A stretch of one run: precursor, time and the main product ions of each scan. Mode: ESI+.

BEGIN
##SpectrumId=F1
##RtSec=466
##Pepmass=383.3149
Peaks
mass=218.0364 I=6.7
mass=231.0340 I=4.5
mass=311.1407 I=7.0
mass=338.3561 I=6.6
mass=353.2563 I=6.4
mass=357.2334 I=6.0
mass=358.1963 I=11.5
mass=359.1878 I=23.1
mass=360.2012 I=5.7
mass=383.3133 I=100.0
END

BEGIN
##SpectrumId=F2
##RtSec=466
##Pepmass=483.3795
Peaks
mass=125.1034 I=5.3
mass=189.1121 I=10.0
mass=203.9342 I=6.2
mass=283.1888 I=5.8
mass=297.2965 I=6.2
mass=436.1143 I=5.4
mass=437.3560 I=5.5
mass=466.3203 I=6.1
mass=481.3575 I=100.0
mass=483.3791 I=77.5
END

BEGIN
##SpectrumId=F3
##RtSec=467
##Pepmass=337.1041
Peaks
mass=200.9718 I=13.1
mass=224.1025 I=4.6
mass=277.2109 I=4.8
mass=278.1648 I=6.4
mass=284.0487 I=16.3
mass=288.1832 I=9.5
mass=335.2223 I=10.9
mass=337.1059 I=100.0
END

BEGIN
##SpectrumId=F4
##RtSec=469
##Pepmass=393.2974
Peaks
mass=123.0534 I=6.2
mass=149.0173 I=3.8
mass=176.0676 I=4.8
mass=189.0047 I=1.8
mass=280.2558 I=3.6
mass=315.2995 I=4.4
mass=339.9919 I=3.8
mass=343.9293 I=8.4
mass=390.8206 I=1.9
mass=393.2979 I=100.0
END

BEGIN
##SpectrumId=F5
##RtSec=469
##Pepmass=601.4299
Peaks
mass=117.0892 I=10.9
mass=142.0997 I=11.5
mass=175.0941 I=15.5
mass=188.1115 I=14.0
mass=210.1106 I=10.6
mass=233.1786 I=13.0
mass=419.2068 I=12.0
mass=500.9157 I=10.7
mass=599.4294 I=11.2
mass=601.4254 I=100.0
END

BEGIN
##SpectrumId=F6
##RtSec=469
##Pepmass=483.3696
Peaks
mass=131.9753 I=27.1
mass=301.1408 I=22.2
mass=363.2953 I=10.1
mass=418.8131 I=18.3
mass=420.1375 I=20.6
mass=424.3277 I=21.6
mass=446.7570 I=23.4
mass=457.9821 I=18.8
mass=468.8134 I=12.6
mass=481.3596 I=100.0
END

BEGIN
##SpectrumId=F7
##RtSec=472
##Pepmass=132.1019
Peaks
mass=98.9579 I=14.6
mass=132.1034 I=100.0
END

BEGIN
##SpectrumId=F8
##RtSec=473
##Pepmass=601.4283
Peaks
mass=99.0790 I=4.0
mass=139.1107 I=3.9
mass=298.2870 I=4.2
mass=423.3466 I=6.3
mass=439.3568 I=6.0
mass=481.3846 I=18.2
mass=482.3819 I=5.4
mass=483.3817 I=4.9
mass=528.7806 I=3.4
mass=601.4249 I=100.0
END

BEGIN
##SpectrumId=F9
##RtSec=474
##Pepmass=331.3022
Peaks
mass=117.0716 I=34.3
mass=149.0585 I=74.3
mass=161.0972 I=36.9
mass=251.2617 I=45.5
mass=284.8201 I=31.8
mass=293.8839 I=42.5
mass=308.8946 I=28.8
mass=314.2922 I=37.8
mass=329.2990 I=27.9
mass=331.2998 I=100.0
END

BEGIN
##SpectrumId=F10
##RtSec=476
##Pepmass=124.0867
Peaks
mass=123.0984 I=8.9
mass=124.0362 I=11.8
mass=124.0873 I=100.0
mass=124.2853 I=1.2
mass=124.4936 I=1.2
END

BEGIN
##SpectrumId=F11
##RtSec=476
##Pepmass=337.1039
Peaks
mass=210.9201 I=9.9
mass=308.7484 I=9.4
mass=313.8848 I=14.8
mass=319.2976 I=13.6
mass=337.1053 I=100.0
END

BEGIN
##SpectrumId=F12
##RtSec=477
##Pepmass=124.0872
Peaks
mass=108.0592 I=9.0
mass=124.0867 I=100.0
END

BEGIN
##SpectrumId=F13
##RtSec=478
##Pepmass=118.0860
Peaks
mass=118.0855 I=100.0
mass=118.1207 I=16.2
mass=118.4212 I=2.1
END

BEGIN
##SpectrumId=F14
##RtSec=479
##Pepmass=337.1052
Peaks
mass=127.1124 I=12.9
mass=162.9043 I=12.2
mass=263.1793 I=9.6
mass=330.8303 I=16.2
mass=337.1042 I=100.0
END

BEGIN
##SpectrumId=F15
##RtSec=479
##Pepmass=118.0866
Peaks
mass=81.4083 I=4.7
mass=118.0855 I=100.0
END

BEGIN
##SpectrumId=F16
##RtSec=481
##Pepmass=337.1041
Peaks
mass=87.0461 I=9.2
mass=149.1294 I=3.1
mass=294.1699 I=7.2
mass=300.8170 I=10.3
mass=335.1694 I=9.6
mass=335.2865 I=4.2
mass=337.1026 I=100.0
END

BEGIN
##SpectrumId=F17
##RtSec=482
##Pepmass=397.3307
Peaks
mass=95.0488 I=5.0
mass=240.9026 I=2.4
mass=241.1074 I=4.2
mass=290.0529 I=1.7
mass=303.8191 I=4.1
mass=310.8016 I=4.4
mass=333.2362 I=4.9
mass=379.3090 I=3.0
mass=395.3457 I=4.6
mass=397.3297 I=100.0
END

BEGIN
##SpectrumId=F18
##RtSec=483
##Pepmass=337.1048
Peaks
mass=184.8894 I=11.8
mass=201.0925 I=9.9
mass=217.0499 I=11.4
mass=217.1999 I=12.8
mass=220.8660 I=14.2
mass=240.9127 I=10.4
mass=268.9559 I=16.1
mass=302.9520 I=8.3
mass=320.3015 I=12.0
mass=337.1059 I=100.0
END

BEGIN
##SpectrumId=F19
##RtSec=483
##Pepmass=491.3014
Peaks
mass=97.1027 I=8.5
mass=114.1034 I=6.3
mass=184.9751 I=6.2
mass=393.3297 I=8.0
mass=407.2711 I=6.7
mass=411.3492 I=100.0
mass=412.3507 I=15.9
mass=413.3529 I=8.5
mass=474.8335 I=5.6
mass=491.3000 I=15.4
END

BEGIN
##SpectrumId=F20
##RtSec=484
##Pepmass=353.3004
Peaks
mass=90.9794 I=7.2
mass=159.0972 I=10.4
mass=222.0540 I=9.3
mass=243.9990 I=9.2
mass=289.7907 I=8.2
mass=313.2876 I=9.7
mass=314.1389 I=8.2
mass=316.7722 I=7.9
mass=351.2865 I=13.3
mass=353.3049 I=100.0
END

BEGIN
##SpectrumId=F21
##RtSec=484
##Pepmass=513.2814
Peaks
mass=177.1608 I=7.2
mass=239.2384 I=6.4
mass=256.2616 I=7.9
mass=269.9110 I=6.1
mass=393.3229 I=9.8
mass=451.7343 I=7.8
mass=474.3162 I=6.4
mass=498.3661 I=7.4
mass=511.4005 I=11.2
mass=513.2806 I=100.0
END

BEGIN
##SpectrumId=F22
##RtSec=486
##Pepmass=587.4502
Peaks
mass=151.1098 I=4.6
mass=227.2050 I=4.0
mass=346.2477 I=4.1
mass=364.8398 I=3.1
mass=468.3775 I=5.4
mass=504.6795 I=4.0
mass=506.2321 I=3.1
mass=548.4497 I=3.4
mass=570.4400 I=3.2
mass=587.4508 I=100.0
END

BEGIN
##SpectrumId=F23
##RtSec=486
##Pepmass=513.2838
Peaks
mass=111.0472 I=7.8
mass=211.0896 I=8.2
mass=238.8630 I=7.8
mass=271.1141 I=8.1
mass=361.0535 I=7.7
mass=393.3357 I=28.4
mass=394.3282 I=6.3
mass=440.3380 I=6.8
mass=511.4058 I=7.9
mass=513.2778 I=100.0
END

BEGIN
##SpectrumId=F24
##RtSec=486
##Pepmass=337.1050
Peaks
mass=272.8454 I=19.8
mass=276.8572 I=24.4
mass=288.8664 I=3.4
mass=319.2831 I=10.7
mass=331.8784 I=12.3
mass=335.2997 I=9.9
mass=337.1032 I=100.0
END

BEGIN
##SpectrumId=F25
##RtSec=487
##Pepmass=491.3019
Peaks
mass=85.0987 I=10.8
mass=330.8134 I=9.8
mass=375.3375 I=8.9
mass=393.3338 I=26.8
mass=406.0798 I=9.1
mass=411.3419 I=100.0
mass=412.3456 I=38.7
mass=413.3522 I=14.2
mass=441.7368 I=9.9
mass=489.3007 I=11.9
END

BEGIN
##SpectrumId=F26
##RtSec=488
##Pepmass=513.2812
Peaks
mass=215.1300 I=12.6
mass=341.3056 I=8.6
mass=393.3281 I=17.0
mass=394.3460 I=10.4
mass=402.2315 I=8.8
mass=446.9761 I=12.3
mass=455.3242 I=9.9
mass=507.5206 I=18.0
mass=511.3173 I=12.0
mass=513.2767 I=100.0
END

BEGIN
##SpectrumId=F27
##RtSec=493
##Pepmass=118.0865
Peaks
mass=100.0214 I=3.1
mass=118.0876 I=100.0
END

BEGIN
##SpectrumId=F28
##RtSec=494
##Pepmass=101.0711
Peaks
mass=82.9379 I=16.2
mass=101.0686 I=100.0
END

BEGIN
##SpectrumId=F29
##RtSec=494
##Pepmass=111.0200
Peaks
mass=91.5045 I=29.9
mass=97.0077 I=22.8
mass=99.5151 I=100.0
mass=100.5115 I=43.0
mass=100.5797 I=6.0
mass=108.5181 I=27.0
mass=109.5125 I=8.9
END

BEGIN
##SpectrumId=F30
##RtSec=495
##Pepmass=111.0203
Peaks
mass=97.0098 I=100.0
mass=99.9536 I=24.5
mass=109.0169 I=78.3
mass=111.0191 I=94.4
END

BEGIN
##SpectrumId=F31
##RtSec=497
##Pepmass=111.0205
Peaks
mass=97.0059 I=100.0
END

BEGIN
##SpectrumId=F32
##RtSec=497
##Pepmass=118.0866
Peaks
mass=118.0864 I=100.0
mass=118.4267 I=4.2
END

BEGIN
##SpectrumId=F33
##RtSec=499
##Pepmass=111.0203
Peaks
mass=101.5106 I=100.0
END

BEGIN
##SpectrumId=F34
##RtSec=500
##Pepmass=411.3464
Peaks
mass=170.0299 I=0.9
mass=173.1575 I=0.9
mass=216.0399 I=0.9
mass=297.8195 I=0.8
mass=301.1431 I=1.7
mass=334.8166 I=1.0
mass=368.3043 I=0.7
mass=409.2839 I=1.2
mass=411.3446 I=100.0
END

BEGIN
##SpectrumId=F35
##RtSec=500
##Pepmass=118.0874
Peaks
mass=117.0685 I=12.9
mass=118.0870 I=100.0
mass=118.1139 I=18.4
mass=118.1340 I=5.7
END

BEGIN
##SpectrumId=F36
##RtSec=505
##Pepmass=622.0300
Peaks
mass=241.9453 I=9.9
mass=254.1538 I=12.1
mass=255.2962 I=8.1
mass=289.9459 I=8.4
mass=329.9565 I=8.3
mass=406.3293 I=12.1
mass=477.9904 I=14.4
mass=543.4445 I=8.7
mass=619.4676 I=14.0
mass=622.0309 I=100.0
END

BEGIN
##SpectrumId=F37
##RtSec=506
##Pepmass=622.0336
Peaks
mass=103.0756 I=16.1
mass=123.1173 I=14.2
mass=195.1010 I=15.3
mass=246.9276 I=15.0
mass=270.0031 I=13.4
mass=526.3276 I=15.0
mass=540.0203 I=14.9
mass=589.3610 I=15.6
mass=619.4521 I=16.9
mass=622.0297 I=100.0
END

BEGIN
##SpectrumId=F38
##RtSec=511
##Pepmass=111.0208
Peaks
mass=78.9989 I=100.0
END

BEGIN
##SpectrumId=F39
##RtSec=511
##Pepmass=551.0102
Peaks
mass=117.9638 I=32.5
mass=123.0528 I=26.9
mass=179.1074 I=34.0
mass=247.0039 I=26.9
mass=300.9258 I=39.1
mass=469.3855 I=100.0
mass=470.3898 I=48.3
mass=488.8118 I=33.2
mass=527.9873 I=45.8
mass=529.9841 I=30.6
END

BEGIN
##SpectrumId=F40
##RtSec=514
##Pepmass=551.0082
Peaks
mass=101.0931 I=10.3
mass=115.9616 I=18.2
mass=119.9543 I=9.2
mass=223.0655 I=10.7
mass=469.3885 I=100.0
mass=470.3835 I=16.2
mass=527.9987 I=9.1
mass=528.1367 I=8.4
mass=536.9988 I=9.2
mass=549.3843 I=8.4
END

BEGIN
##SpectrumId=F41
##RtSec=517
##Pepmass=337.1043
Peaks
mass=205.2021 I=11.7
mass=257.1619 I=15.1
mass=271.8486 I=14.8
mass=276.1758 I=16.0
mass=335.2827 I=10.7
mass=337.1053 I=100.0
END

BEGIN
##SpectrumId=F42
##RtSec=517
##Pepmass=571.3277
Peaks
mass=140.9015 I=8.1
mass=159.0811 I=8.0
mass=302.8251 I=8.6
mass=393.3262 I=11.1
mass=402.7443 I=9.9
mass=411.7285 I=9.0
mass=451.3777 I=21.0
mass=527.9834 I=8.5
mass=537.0512 I=10.1
mass=571.3217 I=100.0
END

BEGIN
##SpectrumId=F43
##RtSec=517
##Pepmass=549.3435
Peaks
mass=115.9641 I=10.2
mass=166.9484 I=5.3
mass=225.2030 I=5.5
mass=393.3053 I=7.3
mass=451.3891 I=6.5
mass=469.3834 I=100.0
mass=470.3877 I=20.5
mass=471.3850 I=5.8
mass=527.9908 I=5.4
mass=536.9960 I=7.0
END

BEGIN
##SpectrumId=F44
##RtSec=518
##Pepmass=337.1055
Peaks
mass=85.0178 I=10.6
mass=162.9077 I=10.3
mass=173.1324 I=5.2
mass=218.8695 I=9.1
mass=227.0275 I=8.1
mass=242.8374 I=10.8
mass=270.3186 I=2.7
mass=275.1620 I=8.5
mass=337.1045 I=100.0
END

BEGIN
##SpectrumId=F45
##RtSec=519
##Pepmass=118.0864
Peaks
mass=118.0645 I=18.4
mass=118.0870 I=100.0
mass=118.1113 I=13.1
END

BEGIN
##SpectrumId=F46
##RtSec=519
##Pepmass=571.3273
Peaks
mass=312.3111 I=6.4
mass=344.7618 I=6.9
mass=371.0927 I=4.9
mass=393.1298 I=4.4
mass=451.3770 I=17.0
mass=536.3172 I=4.6
mass=537.9944 I=4.7
mass=565.9626 I=6.2
mass=569.3941 I=11.2
mass=571.3201 I=100.0
END

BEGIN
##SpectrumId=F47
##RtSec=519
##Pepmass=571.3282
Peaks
mass=142.9690 I=4.9
mass=262.2755 I=7.0
mass=297.2077 I=5.5
mass=314.2700 I=7.2
mass=317.1754 I=7.9
mass=360.1902 I=6.1
mass=451.3778 I=33.1
mass=453.3931 I=5.6
mass=569.4627 I=8.9
mass=571.3225 I=100.0
END

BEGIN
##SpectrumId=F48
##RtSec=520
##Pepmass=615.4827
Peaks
mass=155.0286 I=8.9
mass=158.9634 I=8.0
mass=184.8893 I=8.4
mass=245.1572 I=9.7
mass=301.2852 I=9.1
mass=309.1680 I=8.6
mass=517.6526 I=9.4
mass=538.4655 I=7.8
mass=593.3346 I=10.8
mass=615.4817 I=100.0
END

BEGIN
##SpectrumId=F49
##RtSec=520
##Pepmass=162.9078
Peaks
mass=111.0533 I=54.5
mass=122.0698 I=97.7
mass=162.9058 I=100.0
END

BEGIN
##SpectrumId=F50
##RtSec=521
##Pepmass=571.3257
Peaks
mass=111.0423 I=8.3
mass=121.1009 I=7.1
mass=129.0639 I=8.6
mass=229.1443 I=9.1
mass=451.3847 I=20.4
mass=452.3787 I=16.0
mass=469.8781 I=8.1
mass=527.9924 I=7.8
mass=536.9905 I=13.5
mass=571.3257 I=100.0
END

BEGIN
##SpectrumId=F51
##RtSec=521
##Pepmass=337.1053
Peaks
mass=85.1004 I=6.0
mass=119.0874 I=11.2
mass=192.0605 I=12.8
mass=213.0051 I=5.9
mass=220.8950 I=10.2
mass=223.0970 I=6.6
mass=249.0962 I=8.0
mass=260.8612 I=13.2
mass=337.1049 I=100.0
END

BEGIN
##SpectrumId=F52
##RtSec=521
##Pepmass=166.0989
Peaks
mass=124.0868 I=100.0
mass=125.0776 I=37.5
END

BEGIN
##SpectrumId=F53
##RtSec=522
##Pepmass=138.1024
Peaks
mass=137.0756 I=42.9
mass=137.1080 I=37.1
mass=138.0978 I=100.0
END

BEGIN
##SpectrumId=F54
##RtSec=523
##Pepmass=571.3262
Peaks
mass=109.1182 I=19.2
mass=174.0863 I=17.0
mass=245.2251 I=19.2
mass=270.6982 I=24.3
mass=291.9520 I=20.3
mass=317.9149 I=21.9
mass=391.2707 I=22.4
mass=451.3801 I=77.8
mass=569.4662 I=21.9
mass=571.3289 I=100.0
END

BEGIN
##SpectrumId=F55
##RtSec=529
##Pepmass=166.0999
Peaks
mass=106.9022 I=8.1
mass=124.0860 I=20.8
mass=166.0968 I=100.0
END

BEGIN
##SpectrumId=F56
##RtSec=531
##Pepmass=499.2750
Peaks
mass=162.9084 I=11.3
mass=164.0910 I=17.1
mass=172.1075 I=14.4
mass=224.1192 I=16.1
mass=237.1835 I=14.4
mass=269.8059 I=14.3
mass=285.8127 I=11.5
mass=310.2831 I=14.0
mass=481.3886 I=12.1
mass=499.2704 I=100.0
END

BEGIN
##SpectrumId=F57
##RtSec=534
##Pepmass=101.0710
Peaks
mass=100.0739 I=16.2
mass=101.0703 I=100.0
END

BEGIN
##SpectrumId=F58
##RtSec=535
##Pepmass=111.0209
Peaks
mass=110.0725 I=100.0
mass=110.0917 I=20.5
mass=111.0660 I=11.2
mass=111.0941 I=29.2
END

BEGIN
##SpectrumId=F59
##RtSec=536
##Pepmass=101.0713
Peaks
mass=90.0020 I=11.7
mass=99.2986 I=5.1
mass=101.0724 I=100.0
END

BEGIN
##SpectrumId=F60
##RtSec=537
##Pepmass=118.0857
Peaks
mass=116.9676 I=3.3
mass=118.0841 I=100.0
END

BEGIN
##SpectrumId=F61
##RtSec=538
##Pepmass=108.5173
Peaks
mass=99.5132 I=100.0
END

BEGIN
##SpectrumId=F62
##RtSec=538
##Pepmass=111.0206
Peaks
mass=93.0686 I=100.0
END

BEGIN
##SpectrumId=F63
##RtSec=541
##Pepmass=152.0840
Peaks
mass=110.0736 I=28.3
mass=123.0916 I=29.5
mass=133.9754 I=11.2
mass=152.0829 I=100.0
END

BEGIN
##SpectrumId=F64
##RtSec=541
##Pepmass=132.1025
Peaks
mass=86.0970 I=91.9
mass=100.0098 I=10.0
mass=117.0592 I=9.1
mass=132.1038 I=100.0
END

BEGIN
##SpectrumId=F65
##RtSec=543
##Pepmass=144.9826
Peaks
mass=103.0354 I=22.3
mass=121.9716 I=40.4
mass=144.9810 I=100.0
END

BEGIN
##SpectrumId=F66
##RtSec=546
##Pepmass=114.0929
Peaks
mass=113.0551 I=11.2
mass=114.0917 I=100.0
END

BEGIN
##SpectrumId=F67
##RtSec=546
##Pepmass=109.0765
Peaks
mass=98.5159 I=26.3
mass=109.0762 I=100.0
END

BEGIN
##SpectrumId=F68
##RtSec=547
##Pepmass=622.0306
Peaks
mass=89.0639 I=15.4
mass=113.1318 I=18.2
mass=115.0774 I=28.0
mass=117.0938 I=13.2
mass=175.1335 I=21.1
mass=190.9017 I=19.0
mass=292.8445 I=16.7
mass=311.9518 I=17.3
mass=352.9573 I=13.3
mass=622.0281 I=100.0
END

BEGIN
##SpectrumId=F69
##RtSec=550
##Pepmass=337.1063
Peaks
mass=82.9443 I=9.0
mass=140.9924 I=6.3
mass=162.0527 I=8.8
mass=166.0943 I=9.5
mass=265.2529 I=7.6
mass=270.9300 I=7.2
mass=318.1626 I=6.4
mass=335.1806 I=10.2
mass=335.2110 I=8.1
mass=337.1018 I=100.0
END

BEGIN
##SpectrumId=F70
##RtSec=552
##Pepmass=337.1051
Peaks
mass=88.9968 I=11.3
mass=126.0680 I=8.5
mass=173.0900 I=7.9
mass=262.8710 I=5.7
mass=291.1554 I=4.9
mass=296.0568 I=7.9
mass=311.3811 I=6.3
mass=319.2822 I=12.1
mass=321.3276 I=9.1
mass=337.1061 I=100.0
END

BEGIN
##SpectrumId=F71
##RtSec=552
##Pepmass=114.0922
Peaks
mass=97.0609 I=16.2
mass=114.0922 I=100.0
END

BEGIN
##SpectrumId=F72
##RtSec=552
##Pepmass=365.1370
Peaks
mass=90.9774 I=28.7
mass=97.0938 I=5.4
mass=196.8564 I=24.8
mass=199.1015 I=20.1
mass=303.1226 I=19.8
mass=363.0381 I=26.2
mass=363.2190 I=13.5
mass=365.1350 I=100.0
END

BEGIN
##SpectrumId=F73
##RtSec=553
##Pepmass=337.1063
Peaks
mass=171.0921 I=11.6
mass=191.0817 I=6.3
mass=220.1697 I=4.2
mass=230.8681 I=7.8
mass=319.2759 I=7.7
mass=337.1059 I=100.0
END

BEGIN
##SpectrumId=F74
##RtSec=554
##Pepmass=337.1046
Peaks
mass=95.0880 I=2.7
mass=218.9329 I=7.3
mass=252.9517 I=4.3
mass=280.1754 I=9.9
mass=335.2100 I=7.6
mass=335.2467 I=4.6
mass=337.1023 I=100.0
END

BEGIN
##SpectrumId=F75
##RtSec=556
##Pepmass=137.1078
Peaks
mass=111.0844 I=100.0
END

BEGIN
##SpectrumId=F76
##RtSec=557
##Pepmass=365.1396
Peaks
mass=141.0901 I=29.7
mass=151.0921 I=32.1
mass=178.1694 I=26.1
mass=184.8918 I=28.1
mass=197.0718 I=28.1
mass=297.9363 I=24.9
mass=298.8688 I=26.5
mass=306.2195 I=29.7
mass=348.3224 I=42.6
mass=365.1355 I=100.0
END

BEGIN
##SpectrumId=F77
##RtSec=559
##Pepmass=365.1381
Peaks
mass=251.2508 I=5.2
mass=285.2764 I=15.6
mass=305.1579 I=22.5
mass=308.2146 I=28.0
mass=342.0112 I=23.1
mass=347.3101 I=19.9
mass=365.1337 I=100.0
END

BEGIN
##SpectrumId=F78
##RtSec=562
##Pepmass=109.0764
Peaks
mass=100.5085 I=32.5
mass=109.0769 I=100.0
END

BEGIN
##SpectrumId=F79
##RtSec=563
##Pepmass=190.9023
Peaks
mass=146.9895 I=100.0
mass=150.0659 I=83.4
mass=163.1225 I=61.1
mass=173.0760 I=48.9
END

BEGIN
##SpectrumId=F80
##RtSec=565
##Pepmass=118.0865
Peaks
mass=116.9777 I=28.7
mass=117.0107 I=4.1
mass=117.9824 I=28.2
mass=118.0865 I=100.0
END

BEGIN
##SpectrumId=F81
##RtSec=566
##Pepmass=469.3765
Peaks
mass=104.9704 I=9.0
mass=172.1147 I=10.1
mass=231.0434 I=9.2
mass=287.2002 I=10.1
mass=301.1719 I=9.9
mass=345.1331 I=9.7
mass=424.8244 I=9.5
mass=450.1322 I=7.7
mass=453.3232 I=7.3
mass=469.3753 I=100.0
END

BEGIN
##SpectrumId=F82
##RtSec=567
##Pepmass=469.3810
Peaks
mass=107.9625 I=14.1
mass=279.0934 I=10.2
mass=284.8214 I=19.0
mass=287.1733 I=14.1
mass=288.1802 I=19.9
mass=342.0362 I=14.3
mass=345.1784 I=9.8
mass=451.3750 I=8.9
mass=454.9814 I=12.2
mass=469.3785 I=100.0
END

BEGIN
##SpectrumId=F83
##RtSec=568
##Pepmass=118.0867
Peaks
mass=85.0428 I=20.8
mass=118.0854 I=100.0
END

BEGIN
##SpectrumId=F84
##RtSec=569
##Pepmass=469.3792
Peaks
mass=203.0913 I=6.7
mass=208.0068 I=5.7
mass=287.1826 I=12.5
mass=288.1661 I=6.1
mass=427.3012 I=7.3
mass=443.2067 I=4.9
mass=469.3783 I=100.0
END

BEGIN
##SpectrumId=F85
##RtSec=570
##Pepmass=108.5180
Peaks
mass=82.0693 I=100.0
END

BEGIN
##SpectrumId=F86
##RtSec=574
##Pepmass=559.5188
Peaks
mass=82.9466 I=8.8
mass=193.8674 I=8.1
mass=225.0473 I=7.8
mass=291.1922 I=8.3
mass=321.2305 I=7.0
mass=335.0972 I=7.8
mass=529.9933 I=8.6
mass=542.4802 I=14.6
mass=557.1326 I=3.4
mass=559.5163 I=100.0
END

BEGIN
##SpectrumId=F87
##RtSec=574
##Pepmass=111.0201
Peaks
mass=91.4395 I=40.6
mass=100.5076 I=31.3
mass=108.5191 I=100.0
END

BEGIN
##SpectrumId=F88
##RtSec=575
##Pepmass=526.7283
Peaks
mass=142.9383 I=46.4
mass=180.8729 I=25.7
mass=190.9036 I=100.0
mass=208.9178 I=24.3
mass=267.1046 I=35.0
mass=354.8225 I=30.0
mass=464.3244 I=37.9
mass=511.2911 I=33.9
mass=524.4329 I=35.7
mass=525.2205 I=38.6
END

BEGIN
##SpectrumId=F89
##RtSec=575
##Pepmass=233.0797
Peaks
mass=190.9050 I=100.0
mass=192.1255 I=37.8
mass=208.9057 I=40.0
mass=217.0897 I=25.3
mass=233.0800 I=43.6
END

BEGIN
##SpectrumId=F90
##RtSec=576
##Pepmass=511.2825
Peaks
mass=142.9371 I=100.0
mass=144.9389 I=19.9
mass=176.1165 I=13.1
mass=256.8897 I=16.7
mass=286.9167 I=16.3
mass=299.0495 I=16.9
mass=345.2389 I=15.3
mass=449.4134 I=13.5
mass=469.3754 I=29.8
mass=490.8193 I=12.9
END

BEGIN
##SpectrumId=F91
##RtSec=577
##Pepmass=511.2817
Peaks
mass=109.0358 I=13.8
mass=142.9407 I=100.0
mass=204.9851 I=14.4
mass=254.0421 I=6.1
mass=281.0479 I=6.4
mass=309.1479 I=10.9
mass=326.9849 I=9.6
mass=465.7916 I=16.5
mass=509.5107 I=15.0
mass=511.2758 I=47.8
END

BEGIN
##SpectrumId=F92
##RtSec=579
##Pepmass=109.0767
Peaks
mass=108.5217 I=17.7
mass=109.0775 I=100.0
END

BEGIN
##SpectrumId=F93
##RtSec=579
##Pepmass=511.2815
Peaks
mass=142.9377 I=100.0
mass=210.9042 I=9.6
mass=215.0685 I=16.4
mass=217.9243 I=8.5
mass=282.2754 I=9.8
mass=331.7993 I=9.7
mass=364.0217 I=8.4
mass=469.3846 I=15.1
mass=494.9962 I=12.9
mass=511.2892 I=22.4
END

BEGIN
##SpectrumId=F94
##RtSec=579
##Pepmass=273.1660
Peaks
mass=125.0794 I=45.8
mass=168.8545 I=18.9
mass=271.1668 I=23.9
mass=271.3138 I=5.5
mass=273.1675 I=100.0
END

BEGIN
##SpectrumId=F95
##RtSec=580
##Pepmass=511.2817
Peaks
mass=80.9497 I=8.4
mass=142.9388 I=100.0
mass=160.9470 I=22.4
mass=175.0330 I=8.1
mass=187.0013 I=8.6
mass=226.1598 I=8.8
mass=376.1675 I=8.1
mass=445.2755 I=8.0
mass=469.3834 I=6.6
mass=471.3765 I=6.2
END

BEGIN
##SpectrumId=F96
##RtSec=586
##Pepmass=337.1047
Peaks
mass=101.0600 I=10.5
mass=158.9631 I=9.0
mass=265.1759 I=6.7
mass=335.2180 I=6.1
mass=335.2687 I=4.9
mass=337.1043 I=100.0
END

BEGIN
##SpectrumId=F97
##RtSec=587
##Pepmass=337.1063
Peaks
mass=95.0504 I=20.8
mass=174.0518 I=17.0
mass=216.1454 I=13.7
mass=335.1863 I=14.3
mass=335.2688 I=9.1
mass=337.1040 I=100.0
END

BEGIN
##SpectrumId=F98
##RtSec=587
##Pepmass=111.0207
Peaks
mass=99.5150 I=100.0
mass=109.0787 I=99.0
END

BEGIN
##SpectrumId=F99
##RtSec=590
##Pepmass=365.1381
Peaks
mass=80.9472 I=15.2
mass=140.9018 I=7.1
mass=196.8658 I=11.4
mass=204.0542 I=8.9
mass=230.0330 I=13.8
mass=309.1761 I=14.3
mass=314.9762 I=14.7
mass=363.1347 I=12.2
mass=365.1342 I=100.0
END

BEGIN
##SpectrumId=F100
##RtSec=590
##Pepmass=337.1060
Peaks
mass=135.0023 I=10.8
mass=190.9090 I=11.6
mass=317.2081 I=7.1
mass=319.2816 I=2.4
mass=337.1056 I=100.0
END

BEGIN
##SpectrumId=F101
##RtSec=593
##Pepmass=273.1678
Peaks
mass=80.9675 I=6.6
mass=121.9344 I=10.2
mass=172.0733 I=29.7
mass=202.1006 I=5.4
mass=207.0064 I=20.4
mass=229.1387 I=19.8
mass=273.1678 I=100.0
END

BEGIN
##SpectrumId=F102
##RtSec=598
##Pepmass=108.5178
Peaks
mass=79.0002 I=31.5
mass=87.0031 I=100.0
mass=88.0254 I=38.0
mass=89.0085 I=33.4
mass=89.9661 I=33.4
mass=90.9471 I=30.2
mass=98.0143 I=56.5
mass=104.0144 I=33.1
mass=106.0142 I=63.0
mass=107.0139 I=38.3
END

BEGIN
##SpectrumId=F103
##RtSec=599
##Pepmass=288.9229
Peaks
mass=209.8980 I=26.2
mass=210.9190 I=26.9
mass=253.8894 I=25.4
mass=264.9161 I=45.2
mass=265.9097 I=27.3
mass=266.9116 I=100.0
mass=270.9051 I=33.1
mass=282.9243 I=37.1
mass=283.9240 I=71.0
mass=284.9240 I=99.8
END

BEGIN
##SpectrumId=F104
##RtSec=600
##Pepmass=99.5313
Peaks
mass=77.9996 I=7.4
mass=79.0174 I=37.3
mass=80.0226 I=3.9
mass=87.0036 I=9.8
mass=88.0228 I=100.0
mass=91.0267 I=7.4
mass=92.0026 I=5.1
mass=96.0081 I=7.4
mass=97.0092 I=15.6
mass=97.0295 I=89.6
END

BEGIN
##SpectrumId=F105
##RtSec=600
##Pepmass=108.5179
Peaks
mass=79.0018 I=26.9
mass=86.0063 I=28.5
mass=87.0029 I=62.6
mass=88.0076 I=27.3
mass=88.0206 I=38.8
mass=90.9468 I=48.8
mass=95.0098 I=24.3
mass=98.0123 I=100.0
mass=104.0165 I=26.2
mass=105.0150 I=24.5
END

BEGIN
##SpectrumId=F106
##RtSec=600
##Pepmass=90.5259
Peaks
mass=79.0186 I=100.0
mass=88.0234 I=92.5
mass=88.0553 I=2.3
END

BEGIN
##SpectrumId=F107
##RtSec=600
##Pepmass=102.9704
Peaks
mass=79.0179 I=23.3
mass=81.0168 I=6.3
mass=84.9593 I=100.0
mass=88.0223 I=24.8
mass=97.0296 I=12.9
mass=100.0261 I=6.1
mass=102.9696 I=27.9
END

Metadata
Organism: Homo sapiens
MS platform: maXis
Preparation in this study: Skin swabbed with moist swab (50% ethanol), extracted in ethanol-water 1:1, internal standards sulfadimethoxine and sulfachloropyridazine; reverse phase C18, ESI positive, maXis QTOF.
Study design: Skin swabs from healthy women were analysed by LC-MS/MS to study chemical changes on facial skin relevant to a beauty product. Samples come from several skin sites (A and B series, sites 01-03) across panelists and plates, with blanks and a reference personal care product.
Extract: ethanol-water 1:1
Clinical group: healthy
Material: facial skin swab
Method: C18 reverse phase, ESI positive, maXis
Project: Shiseido skin samples
Keywords: skin, beauty products
